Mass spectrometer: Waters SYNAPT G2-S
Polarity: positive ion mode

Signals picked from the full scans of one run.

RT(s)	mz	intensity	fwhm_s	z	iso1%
156	194.118	5.6e2	15	-	-
156	399.161	4.9e2	6	-	-
156	253.143	4.8e2	13	-	-
157	226.144	4.5e3	4	-	-
157	191.071	1.9e3	3	-	-
157	225.110	1.9e3	4	-	-
157	180.139	1.0e3	8	-	-
157	217.106	6.4e2	16	-	-
157	249.074	5.3e2	8	-	-
158	186.092	2.6e3	3	-	-
158	337.212	1.8e3	5	-	-
158	239.089	7.9e2	4	-	-
158	265.156	7.1e2	10	-	-
158	120.081	7.0e2	4	-	-
158	237.070	5.9e2	4	-	-
159	130.051	1.2e3	3	-	-
159	173.081	9.6e2	4	-	-
159	425.178	5.4e2	14	-	-
159	271.151	5.4e2	9	-	-
160	188.071	6.7e3	4	-	-
160	371.131	5.1e3	4	-	-
160	160.076	4.1e3	3	-	-
160	130.065	3.6e3	4	-	-
160	277.047	3.3e3	8	1	18
160	118.066	2.6e3	4	-	-
160	146.060	2.2e3	4	-	-
160	174.091	2.1e3	4	-	-
160	173.117	1.9e3	4	-	-
160	207.066	1.6e3	6	-	-
160	371.034	1.4e3	9	-	-
160	132.081	1.3e3	4	-	-
160	413.995	7.8e2	7	-	-
160	268.114	7.0e2	6	-	-
160	339.018	6.3e2	8	-	-
160	357.068	6.2e2	8	-	-
160	187.112	5.1e2	6	-	-
160	115.055	4.3e2	8	-	-
160	199.076	4.1e2	12	-	-
161	197.128	7.2e3	4	-	-
161	266.137	7.0e3	5	-	-
161	264.121	3.7e3	5	-	-
161	244.155	3.2e3	5	1	21
161	343.039	3.0e3	9	1	17
161	123.117	3.0e3	4	-	-
161	644.182	2.4e3	7	1	31
161	242.138	2.4e3	5	-	-
161	221.129	2.2e3	8	-	-
161	451.123	2.1e3	7	1	26
161	151.112	2.0e3	5	-	-
161	275.092	1.7e3	6	-	-
161	649.137	1.7e3	6	-	-
161	279.093	1.5e3	24	-	-
161	133.102	1.4e3	7	-	-
161	178.087	1.2e3	6	-	-
161	247.132	7.5e2	20	-	-
161	315.044	6.6e2	7	-	-
161	319.150	6.2e2	8	-	-
161	284.108	5.8e2	7	-	-
161	275.127	4.6e2	8	-	-
161	279.159	4.5e2	12	-	-
161	354.990	4.4e2	7	-	-
161	251.164	3.9e2	5	-	-
162	226.144	5.6e3	4	-	-
162	175.149	2.6e3	5	-	-
162	295.152	1.2e3	6	-	-
162	447.088	9.3e2	9	-	-
162	248.148	6.8e2	6	-	-
162	201.127	6.6e2	10	-	-
162	204.102	5.9e2	6	-	-
162	357.008	3.8e2	6	-	-
163	173.133	2.8e3	5	-	-
163	273.167	1.4e3	7	-	-
163	153.091	1.2e3	5	-	-
163	413.177	5.1e2	23	-	-
163	231.137	4.5e2	9	-	-
163	387.160	4.5e2	11	-	-
163	181.123	3.8e2	12	-	-
163	149.014	3.8e2	11	-	-
164	181.086	7.4e2	9	-	-
164	221.118	3.8e2	12	-	-
165	162.091	6.1e3	3	-	-
165	269.136	4.8e3	4	-	-
165	325.198	2.0e3	4	-	-
165	223.131	1.3e3	8	-	-
165	532.645	1.1e3	4	-	-
165	291.121	1.0e3	5	-	-
165	165.128	7.2e2	5	-	-
165	282.131	4.8e2	6	-	-
165	251.139	3.9e2	6	-	-
167	174.058	4.3e3	4	-	-
167	198.112	1.1e3	3	-	-
167	194.080	5.5e2	8	-	-
167	383.131	3.8e2	7	-	-
168	186.092	2.8e3	3	-	-
168	234.149	1.3e3	5	-	-
168	193.086	9.8e2	5	-	-
168	169.122	9.5e2	4	-	-
168	307.058	8.5e2	6	-	-
168	236.092	7.1e2	7	-	-
168	176.071	6.3e2	5	-	-
168	257.081	6.1e2	14	-	-
168	389.139	3.8e2	10	-	-
169	501.173	4.1e3	6	-	-
169	159.081	2.2e3	5	-	-
169	107.050	2.1e3	4	-	-
169	285.148	2.0e3	6	-	-
169	287.091	2.0e3	4	-	-
169	147.081	1.3e3	7	-	-
169	133.065	1.1e3	4	-	-
169	173.097	8.9e2	4	-	-
169	373.050	6.1e2	6	-	-
169	311.183	5.7e2	11	-	-
170	133.102	5.8e3	5	-	-
170	119.086	5.7e3	4	-	-
170	425.152	2.8e3	4	-	-
170	145.102	1.5e3	5	-	-
170	147.117	1.5e3	6	-	-
170	105.070	1.4e3	6	-	-
170	233.152	1.4e3	5	-	-
170	351.180	1.3e3	4	-	-
170	193.159	8.9e2	5	-	-
170	153.055	6.7e2	4	-	-
170	265.100	6.0e2	4	-	-
170	250.956	5.3e2	41	-	-
170	355.135	4.3e2	8	-	-
170	348.146	4.1e2	8	-	-
171	170.118	7.7e3	3	1	13
171	369.190	2.8e3	6	-	-
171	423.163	1.6e3	5	-	-
171	189.128	1.5e3	4	-	-
171	210.111	1.5e3	3	-	-
171	383.170	1.2e3	4	-	-
172	371.168	3.1e3	4	-	-
172	331.173	1.7e3	10	-	-
172	237.149	1.1e3	8	-	-
172	473.172	1.1e3	4	-	-
172	463.089	8.6e2	4	-	-
172	229.142	7.7e2	15	-	-
172	306.131	6.6e2	13	-	-
172	353.194	5.5e2	6	-	-
172	236.168	5.4e2	15	-	-
172	159.117	5.1e2	41	-	-
172	263.091	4.5e2	9	-	-
172	313.113	3.8e2	6	-	-
173	427.168	3.1e3	6	-	-
173	213.185	2.8e3	5	-	-
173	121.101	2.7e3	6	-	-
173	395.225	2.3e3	5	-	-
173	195.175	2.2e3	5	-	-
173	413.176	2.0e3	6	-	-
173	268.155	2.0e3	3	1	18
173	214.086	1.9e3	5	-	-
173	473.208	1.5e3	5	-	-
173	151.112	1.4e3	4	-	-
173	107.086	1.4e3	8	-	-
173	135.117	1.2e3	12	-	-
173	290.136	1.2e3	3	-	-
173	371.207	1.1e3	4	-	-
173	193.122	1.1e3	5	-	-
173	801.382	9.3e2	4	-	-
173	442.130	9.0e2	5	-	-
173	235.168	8.8e2	9	-	-
173	279.169	7.9e2	5	-	-
173	341.194	5.0e2	13	-	-
173	237.110	5.0e2	9	-	-
173	149.133	4.7e2	7	-	-
173	205.086	4.5e2	13	-	-
173	307.153	4.4e2	14	-	-
173	339.177	3.8e2	20	-	-
174	349.137	5.6e3	4	-	-
174	491.118	5.0e3	4	-	-
174	331.127	3.3e3	4	-	-
174	277.119	2.6e3	4	-	-
174	315.086	2.5e3	4	-	-
174	275.091	1.9e3	4	-	-
174	249.149	1.7e3	5	-	-
174	257.060	1.5e3	6	-	-
174	149.060	1.3e3	6	-	-
174	175.112	1.1e3	4	-	-
174	197.117	1.1e3	4	-	-
174	179.107	1.1e3	4	-	-
174	231.139	9.7e2	4	-	-
174	362.172	5.9e2	5	-	-
174	371.122	5.0e2	4	-	-
174	181.050	4.5e2	5	-	-
174	333.132	4.0e2	5	-	-
175	271.060	6.1e3	5	1	18
175	240.159	1.0e3	7	-	-
175	257.081	6.0e2	5	-	-
175	245.153	5.1e2	11	-	-
175	338.164	4.1e2	6	-	-
175	319.154	3.8e2	9	-	-
176	387.162	6.1e3	6	1	20
176	389.216	1.0e3	5	-	-
176	395.164	9.7e2	8	-	-
176	253.142	8.7e2	4	-	-
176	185.117	8.0e2	10	-	-
176	403.135	6.5e2	8	-	-
177	389.139	2.6e3	6	1	24
177	203.128	1.4e3	8	-	-
